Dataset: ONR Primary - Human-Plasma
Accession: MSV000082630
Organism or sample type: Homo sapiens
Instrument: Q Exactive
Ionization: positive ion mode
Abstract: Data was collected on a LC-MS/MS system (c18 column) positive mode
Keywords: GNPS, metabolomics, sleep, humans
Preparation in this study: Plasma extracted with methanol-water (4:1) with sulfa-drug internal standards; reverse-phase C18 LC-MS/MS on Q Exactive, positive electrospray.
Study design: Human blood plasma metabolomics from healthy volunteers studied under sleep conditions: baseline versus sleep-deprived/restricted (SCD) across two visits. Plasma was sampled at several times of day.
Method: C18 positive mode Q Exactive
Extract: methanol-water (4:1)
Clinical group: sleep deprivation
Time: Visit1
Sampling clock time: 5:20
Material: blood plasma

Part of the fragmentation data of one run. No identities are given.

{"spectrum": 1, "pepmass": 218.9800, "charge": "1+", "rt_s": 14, "ions": [[62.982,0.149],[82.945,0.404],[86.993,0.098],[87.977,0.027],[90.977,0.099],[159.051,1.000],[177.061,0.613],[202.056,0.053],[203.041,0.023]]}

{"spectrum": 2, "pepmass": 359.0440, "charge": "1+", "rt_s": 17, "ions": [[62.982,0.096],[96.922,0.024],[132.003,0.104],[134.019,0.043],[138.053,0.049],[146.019,0.047],[160.034,0.028],[189.061,0.028],[199.990,0.197],[204.024,0.120],[226.007,0.038],[255.032,0.075],[257.048,0.085],[269.048,0.553],[287.059,0.187],[301.038,0.136],[315.053,0.046],[359.044,1.000]]}

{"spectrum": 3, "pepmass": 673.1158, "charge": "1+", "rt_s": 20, "ions": [[132.003,0.036],[199.990,0.083],[203.076,0.031],[204.024,0.089],[247.067,0.041],[279.056,0.046],[315.079,0.633],[337.062,1.000],[338.064,0.048],[381.026,0.301]]}

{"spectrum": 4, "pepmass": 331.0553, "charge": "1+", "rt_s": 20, "ions": [[56.965,0.400],[72.960,0.067],[125.107,0.100],[142.017,0.087],[164.023,0.129],[181.065,0.081],[199.075,0.220],[200.023,0.072],[201.055,0.068],[217.086,0.111],[225.055,0.583],[231.065,0.067],[243.065,0.703],[261.076,0.118],[269.044,0.374],[287.055,0.928],[305.065,0.313],[331.051,1.000]]}

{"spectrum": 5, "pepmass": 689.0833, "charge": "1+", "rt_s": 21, "ions": [[182.042,0.044],[257.075,0.031],[315.079,1.000],[316.083,0.041],[353.035,0.264],[396.994,0.122]]}

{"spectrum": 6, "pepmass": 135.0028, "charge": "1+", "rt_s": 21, "ions": [[88.039,0.028],[91.054,1.000],[107.049,0.028],[109.065,0.020],[118.065,0.043],[119.049,0.521],[131.019,0.024]]}

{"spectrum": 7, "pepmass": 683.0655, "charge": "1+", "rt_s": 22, "ions": [[72.081,0.076],[91.912,0.044],[131.865,0.029],[310.333,0.033],[315.079,0.458],[316.080,0.041],[331.053,0.039],[353.027,0.072],[369.003,0.041],[390.983,1.000],[408.983,0.277],[426.993,0.128],[481.000,0.035],[683.069,0.127]]}

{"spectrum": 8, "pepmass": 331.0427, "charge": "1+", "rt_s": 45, "ions": [[56.965,0.512],[125.107,0.104],[128.002,0.080],[142.017,0.089],[164.024,0.138],[181.065,0.084],[197.059,0.048],[199.075,0.253],[200.023,0.069],[201.054,0.108],[217.086,0.118],[225.055,0.688],[231.066,0.103],[243.065,0.842],[261.076,0.168],[269.044,0.360],[287.055,1.000],[305.065,0.347]]}

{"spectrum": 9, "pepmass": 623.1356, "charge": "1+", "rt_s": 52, "ions": [[114.144,0.060],[161.806,0.056],[225.054,0.109],[243.066,0.143],[287.055,0.621],[305.064,0.120],[331.044,1.000],[419.066,0.068],[567.891,0.071]]}

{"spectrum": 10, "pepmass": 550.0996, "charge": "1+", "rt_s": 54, "ions": [[113.952,0.055],[146.060,0.219],[188.070,1.000],[205.097,0.357],[238.011,0.068],[302.020,0.078],[357.693,0.050],[399.750,0.055]]}

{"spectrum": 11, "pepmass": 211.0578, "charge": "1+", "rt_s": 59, "ions": [[53.953,0.055],[150.091,0.104],[178.087,0.139],[192.102,0.088],[211.057,1.000]]}

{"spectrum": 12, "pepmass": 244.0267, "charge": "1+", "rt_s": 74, "ions": [[72.975,0.053],[83.049,0.119],[85.029,1.000],[185.080,0.295]]}

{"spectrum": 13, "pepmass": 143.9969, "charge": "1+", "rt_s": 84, "ions": [[84.960,1.000],[97.008,0.151],[102.970,0.259],[120.024,0.375],[120.981,0.127],[122.019,0.399]]}

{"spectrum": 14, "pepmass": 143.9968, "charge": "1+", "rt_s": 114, "ions": [[78.997,0.031],[84.960,1.000],[97.008,0.151],[102.970,0.255],[120.024,0.379],[120.981,0.127],[122.019,0.440]]}

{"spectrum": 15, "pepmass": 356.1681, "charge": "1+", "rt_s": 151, "ions": [[57.950,0.021],[91.911,0.024],[356.169,1.000]]}

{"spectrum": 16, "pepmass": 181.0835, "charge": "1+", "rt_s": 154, "ions": [[56.965,1.000],[97.991,0.281],[116.002,0.308],[116.972,0.826],[116.996,0.077],[134.012,0.114],[139.988,0.124],[140.068,0.379],[140.951,0.147],[148.961,0.089],[172.878,0.074],[181.084,0.165]]}

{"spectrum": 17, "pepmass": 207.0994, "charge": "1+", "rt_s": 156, "ions": [[55.946,0.031],[84.960,1.000],[102.970,0.246],[111.100,0.041],[125.986,0.169],[143.997,0.326],[149.059,0.043],[207.099,0.990]]}

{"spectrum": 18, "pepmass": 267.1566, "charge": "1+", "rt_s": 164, "ions": [[90.999,0.016],[117.057,0.301],[143.073,0.137],[145.052,0.037],[197.973,0.025],[203.023,0.080],[224.974,0.095],[225.969,0.613],[267.156,1.000]]}

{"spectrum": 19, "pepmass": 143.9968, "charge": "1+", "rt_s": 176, "ions": [[56.965,0.033],[60.958,0.037],[79.018,0.073],[84.960,1.000],[88.023,0.096],[97.008,0.215],[102.013,0.036],[102.970,0.247],[120.023,0.503],[120.981,0.116],[122.019,0.615]]}

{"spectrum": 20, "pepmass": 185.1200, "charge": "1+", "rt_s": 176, "ions": [[84.960,1.000],[102.970,0.240],[120.981,0.048],[134.012,0.047],[143.997,0.147],[162.007,0.156]]}

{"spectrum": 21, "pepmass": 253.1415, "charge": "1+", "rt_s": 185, "ions": [[91.912,0.104],[130.933,0.069],[130.943,0.066],[235.181,0.087],[253.140,1.000]]}

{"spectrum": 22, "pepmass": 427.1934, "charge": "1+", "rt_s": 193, "ions": [[57.034,0.058],[134.882,0.063],[168.882,0.065],[279.112,0.073],[315.218,0.064],[349.679,0.067],[411.932,0.065],[427.195,1.000]]}

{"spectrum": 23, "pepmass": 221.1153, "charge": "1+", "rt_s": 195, "ions": [[50.019,0.044],[56.965,0.110],[90.976,0.098],[116.002,0.066],[157.017,0.241],[174.985,0.073],[175.027,1.000],[193.038,0.490],[221.114,0.339]]}

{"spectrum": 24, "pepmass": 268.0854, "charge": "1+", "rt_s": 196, "ions": [[66.017,0.060],[227.060,0.586],[245.070,1.000],[246.826,0.062],[263.081,0.424]]}

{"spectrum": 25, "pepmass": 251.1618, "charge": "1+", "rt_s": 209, "ions": [[76.044,0.025],[89.060,0.042],[229.074,0.106],[251.161,1.000]]}

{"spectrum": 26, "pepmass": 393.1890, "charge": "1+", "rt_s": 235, "ions": [[94.132,0.070],[139.111,0.067],[393.189,1.000]]}

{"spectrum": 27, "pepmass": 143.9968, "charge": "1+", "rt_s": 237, "ions": [[56.965,0.069],[60.958,0.072],[71.952,0.021],[78.997,0.021],[79.018,0.317],[84.960,1.000],[88.023,0.251],[97.008,0.228],[102.013,0.022],[102.970,0.232],[120.024,0.477],[120.981,0.137],[121.966,0.064],[122.019,0.998],[134.013,0.027]]}

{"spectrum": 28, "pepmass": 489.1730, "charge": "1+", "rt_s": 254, "ions": [[56.965,0.072],[98.988,0.045],[120.124,0.047],[154.932,0.044],[172.943,0.364],[190.953,0.211],[195.959,0.086],[213.969,0.099],[236.870,0.049],[315.993,0.051],[327.164,0.083],[345.173,0.088],[398.376,0.045],[404.131,0.049],[407.120,0.094],[425.130,0.307],[443.141,1.000],[444.144,0.061]]}

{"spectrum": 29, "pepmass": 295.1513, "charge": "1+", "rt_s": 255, "ions": [[55.991,0.049],[88.883,0.059],[145.960,0.054],[160.060,0.082],[198.101,0.063],[235.168,0.135],[244.100,0.062],[295.151,1.000]]}

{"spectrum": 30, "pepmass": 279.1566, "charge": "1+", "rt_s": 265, "ions": [[53.922,0.020],[54.946,0.020],[65.945,0.024],[80.948,0.125],[99.902,0.024],[149.023,0.030],[266.888,0.026],[279.156,1.000]]}

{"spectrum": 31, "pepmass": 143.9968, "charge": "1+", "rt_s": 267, "ions": [[56.965,0.100],[60.958,0.086],[62.929,0.102],[70.013,0.033],[78.997,0.020],[79.018,0.542],[84.960,0.859],[88.023,0.475],[97.008,0.205],[102.970,0.203],[103.956,0.024],[120.024,0.382],[120.965,0.025],[120.981,0.101],[121.966,0.380],[122.019,1.000]]}

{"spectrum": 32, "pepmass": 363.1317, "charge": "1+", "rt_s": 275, "ions": [[91.912,0.081],[159.118,0.060],[363.132,1.000]]}

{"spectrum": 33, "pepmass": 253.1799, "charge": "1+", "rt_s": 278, "ions": [[57.034,0.054],[60.921,0.069],[71.049,0.073],[81.070,0.086],[93.070,0.069],[95.085,0.116],[102.848,0.058],[121.101,0.099],[147.117,0.080],[225.185,0.131],[229.932,0.066],[253.177,1.000]]}

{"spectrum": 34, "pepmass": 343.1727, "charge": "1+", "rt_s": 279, "ions": [[51.952,0.053],[58.046,0.059],[60.970,0.052],[81.070,0.122],[82.945,0.065],[95.085,0.161],[105.059,0.064],[109.101,0.075],[112.100,0.079],[120.146,0.073],[132.164,0.069],[215.005,0.065],[240.204,0.061],[284.736,0.067],[343.173,1.000]]}

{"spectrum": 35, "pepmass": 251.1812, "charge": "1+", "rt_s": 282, "ions": [[53.053,0.033],[81.070,0.101],[95.086,0.070],[170.010,0.048],[251.181,1.000]]}

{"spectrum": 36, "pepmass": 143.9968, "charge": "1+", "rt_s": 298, "ions": [[56.965,0.111],[60.958,0.062],[62.929,0.225],[70.013,0.076],[79.018,0.667],[84.960,0.957],[88.023,0.628],[97.008,0.150],[102.970,0.210],[103.955,0.072],[120.024,0.270],[120.965,0.092],[120.981,0.111],[121.966,1.000],[122.019,0.805]]}

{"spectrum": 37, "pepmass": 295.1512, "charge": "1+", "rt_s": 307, "ions": [[66.961,0.026],[83.086,0.033],[95.085,0.057],[119.085,0.041],[135.118,0.040],[160.060,0.038],[161.063,0.033],[179.048,0.041],[277.215,0.070],[295.151,1.000]]}

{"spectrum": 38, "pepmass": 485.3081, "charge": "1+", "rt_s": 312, "ions": [[91.913,0.024],[185.995,0.028],[192.889,0.024],[455.529,0.033],[485.308,1.000]]}

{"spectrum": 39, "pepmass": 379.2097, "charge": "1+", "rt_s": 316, "ions": [[52.052,0.067],[58.027,0.063],[80.948,0.083],[82.945,0.068],[85.965,0.081],[110.070,0.092],[191.929,0.080],[297.137,0.331],[302.158,0.075],[315.147,0.630],[331.675,0.081],[333.159,1.000],[379.208,0.693]]}

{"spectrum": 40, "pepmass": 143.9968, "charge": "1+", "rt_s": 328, "ions": [[56.965,0.104],[60.958,0.089],[62.929,0.151],[70.013,0.124],[79.018,0.758],[84.960,0.620],[88.023,0.639],[97.008,0.128],[97.028,0.026],[102.970,0.148],[103.955,0.092],[119.968,0.033],[120.024,0.178],[120.965,0.088],[120.981,0.072],[121.966,1.000],[122.019,0.583]]}

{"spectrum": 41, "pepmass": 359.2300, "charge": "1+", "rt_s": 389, "ions": [[77.018,0.042],[195.212,0.048],[201.928,0.061],[231.288,0.055],[320.256,1.000],[321.259,0.494],[322.262,0.101]]}

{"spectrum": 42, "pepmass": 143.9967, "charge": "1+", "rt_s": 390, "ions": [[55.055,0.025],[56.965,0.164],[60.958,0.082],[62.929,0.203],[70.013,0.088],[79.018,1.000],[81.014,0.023],[84.960,0.383],[88.023,0.821],[97.008,0.029],[97.029,0.021],[102.970,0.093],[103.956,0.118],[120.023,0.039],[120.965,0.100],[120.981,0.028],[121.966,0.958],[122.019,0.267]]}

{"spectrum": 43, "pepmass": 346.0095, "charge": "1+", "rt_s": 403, "ions": [[70.065,0.181],[71.930,0.045],[72.937,0.215],[80.948,0.060],[90.948,0.059],[112.099,1.000],[114.935,0.064],[116.951,0.065],[130.967,0.046],[132.945,0.066],[157.007,0.055],[189.898,0.040],[229.998,0.048],[302.018,0.402]]}

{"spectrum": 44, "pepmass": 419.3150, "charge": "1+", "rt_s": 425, "ions": [[59.897,0.043],[337.207,0.140],[355.217,1.000],[356.218,0.097],[373.226,0.360]]}

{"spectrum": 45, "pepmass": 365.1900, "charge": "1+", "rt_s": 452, "ions": [[90.967,0.029],[152.084,0.034],[188.018,0.037],[279.103,0.115],[281.119,0.281],[283.135,0.137],[297.112,0.055],[299.130,0.274],[300.133,0.038],[301.145,0.995],[302.148,0.055],[319.156,1.000],[324.163,0.056],[337.166,0.059]]}

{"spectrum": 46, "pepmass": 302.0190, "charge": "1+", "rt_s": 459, "ions": [[70.065,0.228],[71.929,0.100],[72.937,0.048],[90.948,0.134],[97.076,0.039],[99.092,0.042],[99.948,0.047],[112.099,1.000],[113.964,0.027],[116.951,0.059],[117.960,0.027],[125.960,0.027],[130.966,0.042],[132.946,0.029],[157.006,0.101],[174.009,0.025],[217.026,0.053],[302.021,0.052]]}

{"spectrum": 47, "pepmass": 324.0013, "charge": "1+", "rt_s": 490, "ions": [[80.948,0.124],[107.058,0.072],[112.930,0.061],[141.053,0.062],[196.999,0.148],[198.954,0.144],[212.970,0.095],[239.009,0.109],[263.158,0.074],[264.988,1.000],[281.989,0.070],[283.000,0.082],[324.000,0.258]]}

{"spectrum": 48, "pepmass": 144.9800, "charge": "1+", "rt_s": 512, "ions": [[62.929,0.191],[103.956,0.109],[120.965,0.021],[121.966,1.000],[144.982,0.041]]}

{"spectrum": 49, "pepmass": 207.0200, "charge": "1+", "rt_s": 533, "ions": [[113.964,0.044],[115.964,1.000],[116.973,0.048],[124.087,0.037],[131.974,0.024],[133.975,0.356],[148.087,0.035],[156.991,0.047],[165.114,0.070],[165.991,0.073],[166.097,0.025],[184.001,0.123]]}

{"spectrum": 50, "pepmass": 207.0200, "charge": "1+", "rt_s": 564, "ions": [[115.964,1.000],[116.971,0.029],[124.087,0.023],[133.974,0.399],[156.990,0.058],[165.113,0.062],[165.991,0.098],[166.098,0.020],[184.001,0.142]]}

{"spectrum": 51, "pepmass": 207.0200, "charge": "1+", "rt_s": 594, "ions": [[115.964,1.000],[116.972,0.037],[133.975,0.360],[156.991,0.036],[165.991,0.053],[184.001,0.111]]}

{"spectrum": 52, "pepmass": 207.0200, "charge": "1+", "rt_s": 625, "ions": [[115.964,1.000],[116.972,0.055],[133.975,0.375],[156.991,0.046],[165.991,0.075],[184.001,0.124]]}

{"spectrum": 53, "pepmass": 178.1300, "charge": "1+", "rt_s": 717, "ions": [[70.942,0.106],[83.930,0.076],[84.938,0.088],[102.948,0.275],[111.968,0.099],[112.967,0.091],[114.948,0.098],[118.943,0.102],[119.049,0.207],[119.951,0.086],[120.958,0.082],[126.972,0.047],[132.959,0.188],[137.964,0.144],[140.951,0.215],[142.967,0.169],[146.974,0.086],[155.975,1.000]]}

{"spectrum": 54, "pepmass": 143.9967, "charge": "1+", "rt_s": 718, "ions": [[56.965,0.154],[60.958,0.083],[61.928,0.047],[62.929,0.160],[70.013,0.122],[79.018,1.000],[84.960,0.689],[88.023,0.698],[97.008,0.043],[102.970,0.178],[103.955,0.080],[116.972,0.045],[119.968,0.040],[120.023,0.064],[120.965,0.262],[120.980,0.085],[121.966,0.798],[122.019,0.266]]}

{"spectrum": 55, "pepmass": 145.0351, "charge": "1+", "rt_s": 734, "ions": [[62.929,0.055],[84.960,0.154],[97.008,0.105],[102.970,0.040],[103.955,0.034],[104.009,0.025],[121.966,0.365],[122.019,1.000]]}

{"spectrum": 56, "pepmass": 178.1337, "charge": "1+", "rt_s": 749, "ions": [[88.022,0.044],[90.948,0.034],[102.948,0.037],[119.049,0.038],[131.974,0.100],[132.959,0.049],[140.952,0.031],[149.985,0.033],[155.975,0.141],[159.969,0.024],[178.134,1.000]]}
